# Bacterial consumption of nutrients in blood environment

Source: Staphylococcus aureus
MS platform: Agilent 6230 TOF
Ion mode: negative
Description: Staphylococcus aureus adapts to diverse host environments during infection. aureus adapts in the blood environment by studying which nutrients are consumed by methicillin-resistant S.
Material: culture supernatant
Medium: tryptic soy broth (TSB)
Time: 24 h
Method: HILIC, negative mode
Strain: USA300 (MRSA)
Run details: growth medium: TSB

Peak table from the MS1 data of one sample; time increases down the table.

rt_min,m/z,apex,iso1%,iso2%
2.88,485.123,1.3e4,-,-
2.88,312.059,1.2e4,-,-
2.88,1053.874,1.0e4,-,-
2.88,250.058,8.3e3,-,-
2.88,236.960,6.3e3,-,-
2.88,582.284,5.7e3,-,-
2.88,568.263,5.5e3,-,-
2.88,138.974,5.3e3,-,-
2.90,314.904,3.8e4,-,-
2.90,652.799,1.8e4,-,-
2.90,750.776,1.7e4,-,-
2.90,216.927,1.7e4,-,-
2.90,406.076,1.7e4,-,-
2.90,709.243,1.7e4,44,-
2.90,395.059,1.5e4,-,-
2.90,983.134,7.3e3,-,-
2.90,248.053,6.8e3,-,-
2.90,772.758,6.3e3,-,-
2.90,410.080,6.3e3,-,-
2.90,539.133,6.1e3,-,-
2.90,357.089,5.7e3,-,-
2.90,326.992,5.4e3,-,-
2.91,532.840,3.5e4,-,-
2.91,554.822,1.5e4,-,-
2.91,308.066,1.0e4,-,-
2.91,1005.128,9.5e3,-,-
2.91,1067.929,7.4e3,-,-
2.93,885.169,2.1e4,33,-
2.93,611.264,1.6e4,37,-
2.93,184.985,7.8e3,-,-
2.93,1103.104,7.0e3,-,-
2.93,410.152,5.6e3,-,-
2.95,142.928,2.9e4,-,-
2.95,787.193,2.4e4,33,-
2.95,133.923,2.2e4,-,-
2.95,434.863,2.1e4,-,-
2.95,246.064,1.9e4,-,-
2.95,137.967,1.9e4,-,-
2.95,279.047,1.6e4,-,-
2.95,168.986,1.5e4,-,-
2.95,515.131,7.5e3,-,-
2.95,421.027,5.8e3,-,-
2.95,539.120,5.5e3,-,-
2.95,644.285,5.3e3,-,-
2.96,526.134,8.6e3,-,-
2.96,113.933,5.6e3,-,-
2.98,689.215,9.8e3,38,-
2.98,373.056,7.4e3,-,-
2.98,496.144,6.9e3,-,-
2.98,418.005,6.4e3,-,-
2.98,809.175,5.9e3,-,-
2.98,570.153,5.4e3,-,-
3.00,217.046,3.0e4,-,-
3.00,271.990,2.4e4,-,-
3.00,580.201,1.2e4,-,-
3.00,219.044,1.0e4,-,-
3.00,907.149,9.2e3,-,-
3.00,417.075,8.8e3,-,-
3.00,914.305,7.9e3,59,-
3.00,314.055,5.8e3,-,-
3.00,571.242,5.4e3,-,-
3.01,298.044,2.3e4,-,-
3.01,236.044,1.6e4,-,-
3.01,200.066,8.2e3,-,-
3.01,125.928,6.6e3,-,-
3.01,371.116,5.5e3,-,-
3.03,539.993,3.5e4,17,-
3.03,509.072,8.8e3,-,-
3.03,504.149,7.6e3,-,-
3.03,397.080,6.7e3,-,-
3.03,787.066,6.3e3,-,-
3.03,662.185,5.6e3,-,-
3.03,107.991,5.2e3,-,-
3.05,345.044,2.0e4,21,-
3.05,689.087,1.2e4,36,-
3.05,540.148,1.2e4,-,-
3.05,681.934,1.2e4,-,-
3.05,545.116,9.3e3,-,-
3.05,231.932,8.1e3,-,-
3.05,444.023,7.3e3,-,-
3.05,412.029,6.9e3,-,-
3.05,877.892,6.3e3,-,-
3.05,237.073,6.2e3,-,-
3.05,515.122,5.6e3,-,-
3.05,907.028,5.3e3,-,-
3.08,659.952,2.5e4,-,-
3.08,482.222,1.3e4,33,-
3.08,779.911,1.2e4,-,-
3.10,443.022,2.4e4,-,-
3.10,564.207,1.5e4,34,-
3.10,463.999,1.5e4,-,-
3.10,457.100,1.0e4,-,-
3.10,466.229,9.4e3,-,-
3.10,350.040,8.9e3,-,-
3.10,516.137,6.6e3,-,-
3.10,445.096,5.4e3,-,-
3.10,223.042,5.3e3,-,-
3.10,899.871,5.2e3,-,-
3.11,336.887,1.3e4,-,-
3.11,252.910,8.5e3,-,-
3.11,456.147,7.2e3,-,-
3.11,138.975,5.2e3,-,-
3.13,561.975,1.9e4,-,-
3.13,455.111,1.3e4,-,-
3.13,583.957,1.0e4,-,-
3.13,542.151,5.4e3,-,-
3.15,828.231,1.3e4,-,-
3.15,141.923,1.3e4,-,-
3.15,197.807,1.1e4,-,-
3.15,426.119,1.1e4,-,-
3.15,509.081,1.1e4,-,-
3.15,456.845,9.9e3,-,-
3.15,703.917,9.6e3,-,-
3.15,275.065,9.5e3,-,-
3.15,576.804,8.3e3,-,-
3.15,801.894,7.8e3,-,-
3.15,184.988,7.4e3,-,-
3.15,501.128,6.9e3,-,-
3.15,672.186,6.3e3,-,-
3.15,448.082,6.2e3,-,-
3.15,348.039,6.1e3,-,-
3.15,308.096,5.8e3,-,-
3.15,568.182,5.6e3,-,-
3.15,84.976,5.4e3,-,-
3.15,524.114,5.3e3,-,-
3.16,81.978,3.5e4,-,-
3.16,154.966,1.1e4,-,-
3.16,521.956,6.1e3,-,-
3.16,199.804,5.2e3,-,-
3.18,471.112,1.1e4,-,-
3.18,639.303,6.1e3,-,-
3.18,906.456,5.6e3,-,-
3.18,111.885,5.3e3,-,-
3.20,567.184,1.5e4,-,-
3.20,451.125,1.1e4,-,-
3.20,402.001,8.3e3,-,-
3.20,181.022,7.5e3,-,-
3.20,829.233,5.3e3,-,-
3.20,317.029,5.3e3,-,-
3.21,983.994,1.7e4,-,-
3.21,195.810,8.3e3,-,-
3.21,653.318,6.1e3,-,-
3.21,111.007,6.0e3,-,-
3.23,411.097,4.4e4,20,-
3.23,395.102,1.1e4,-,-
3.23,512.108,9.1e3,-,-
3.23,456.163,8.6e3,-,-
3.23,362.029,8.5e3,-,-
3.23,674.781,8.2e3,-,-
3.23,556.140,7.5e3,-,-
3.23,274.885,6.8e3,-,-
3.23,1037.989,6.8e3,-,-
3.23,570.148,6.0e3,-,-
3.23,549.096,5.6e3,-,-
3.25,439.089,2.7e4,-,-
3.25,849.338,2.6e4,42,16
3.25,193.025,1.6e4,-,-
3.25,242.049,1.0e4,-,-
3.25,478.166,9.6e3,-,-
3.25,969.298,8.7e3,43,-
3.25,482.202,8.2e3,-,-
3.25,211.028,7.2e3,-,-
3.25,448.153,6.8e3,-,-
3.25,871.321,6.1e3,-,-
3.25,597.074,5.2e3,-,-
3.25,623.201,5.2e3,-,-
3.26,327.125,1.2e4,-,-
3.26,229.042,8.6e3,-,-
3.26,257.943,6.9e3,-,-
3.26,180.978,6.0e3,-,-
3.26,111.881,5.3e3,-,-
3.28,751.361,2.8e4,40,-
3.28,225.058,1.4e4,-,-
3.28,1060.567,1.1e4,61,-
3.28,335.075,9.5e3,-,-
3.28,252.907,9.0e3,-,-
3.28,585.170,8.5e3,56,-
3.28,366.105,8.3e3,-,-
3.28,313.112,7.1e3,-,-
3.28,387.101,6.0e3,-,-
3.28,370.027,5.8e3,-,-
3.30,409.117,1.5e4,-,-
3.30,420.157,1.1e4,-,-
3.30,390.127,1.1e4,-,-
3.30,397.093,8.7e3,-,-
3.30,456.156,8.4e3,-,-
3.30,512.197,8.3e3,-,-
3.30,419.127,7.0e3,-,-
3.30,472.160,6.3e3,-,-
3.30,448.157,5.8e3,-,-
3.30,440.110,5.3e3,-,-
3.30,481.131,5.3e3,-,-
3.31,365.096,3.9e4,-,-
3.31,427.089,1.9e4,-,-
3.31,417.078,1.3e4,-,-
3.31,467.125,1.0e4,-,-
3.31,488.178,6.6e3,-,-
3.31,263.069,6.6e3,-,-
3.31,504.160,5.9e3,-,-
3.31,484.139,5.3e3,-,-
